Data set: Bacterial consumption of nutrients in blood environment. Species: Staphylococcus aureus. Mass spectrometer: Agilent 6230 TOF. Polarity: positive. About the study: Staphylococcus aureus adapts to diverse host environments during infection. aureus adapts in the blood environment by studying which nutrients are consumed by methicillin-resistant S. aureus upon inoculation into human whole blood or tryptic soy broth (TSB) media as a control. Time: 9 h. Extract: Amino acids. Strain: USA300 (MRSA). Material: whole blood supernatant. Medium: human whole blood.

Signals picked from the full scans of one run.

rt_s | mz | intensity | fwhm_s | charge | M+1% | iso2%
302 | 406.333 | 2.8e4 | 48 | - | - | -
302 | 521.179 | 1.3e4 | 10 | - | - | -
302 | 422.315 | 1.2e4 | 10 | - | - | -
302 | 411.052 | 1.1e4 | 25 | - | - | -
302 | 413.300 | 9.2e3 | 11 | - | - | -
302 | 450.264 | 8.5e3 | 21 | - | - | -
302 | 421.241 | 8.5e3 | 80 | - | - | -
302 | 149.019 | 7.6e3 | 29 | - | - | -
302 | 204.129 | 7.0e3 | 16 | - | - | -
302 | 339.202 | 7.0e3 | 11 | - | - | -
303 | 221.099 | 2.7e4 | 13 | - | - | -
303 | 408.313 | 1.2e4 | 23 | - | - | -
303 | 427.260 | 1.2e4 | 24 | - | - | -
303 | 142.100 | 1.0e4 | 33 | - | - | -
303 | 408.366 | 9.7e3 | 21 | - | - | -
303 | 507.225 | 9.2e3 | 208 | - | - | -
303 | 722.505 | 8.3e3 | 44 | - | - | -
303 | 319.237 | 7.9e3 | 24 | - | - | -
303 | 300.285 | 7.9e3 | 7 | - | - | -
303 | 433.209 | 7.8e3 | 9 | - | - | -
303 | 470.369 | 7.4e3 | 8 | - | - | -
303 | 416.305 | 7.3e3 | 18 | - | - | -
303 | 312.222 | 7.1e3 | 27 | - | - | -
303 | 218.142 | 7.1e3 | 8 | - | - | -
304 | 81.988 | 1.5e4 | 127 | - | - | -
304 | 341.264 | 1.0e4 | 34 | - | - | -
304 | 398.330 | 1.0e4 | 15 | - | - | -
304 | 237.097 | 9.3e3 | 6 | - | - | -
304 | 356.287 | 7.2e3 | 21 | - | - | -
305 | 150.128 | 2.5e4 | 120 | - | - | -
305 | 212.143 | 1.4e4 | 24 | - | - | -
305 | 283.047 | 1.2e4 | 10 | - | - | -
305 | 314.229 | 9.2e3 | 4 | - | - | -
305 | 463.212 | 8.9e3 | 13 | - | - | -
305 | 330.339 | 8.7e3 | 6 | - | - | -
305 | 296.150 | 8.1e3 | 13 | - | - | -
305 | 389.141 | 7.1e3 | 15 | - | - | -
306 | 553.375 | 2.9e4 | 41 | 1 | 41 | -
306 | 823.302 | 1.5e4 | 99 | - | - | -
306 | 372.313 | 1.5e4 | 4 | - | - | -
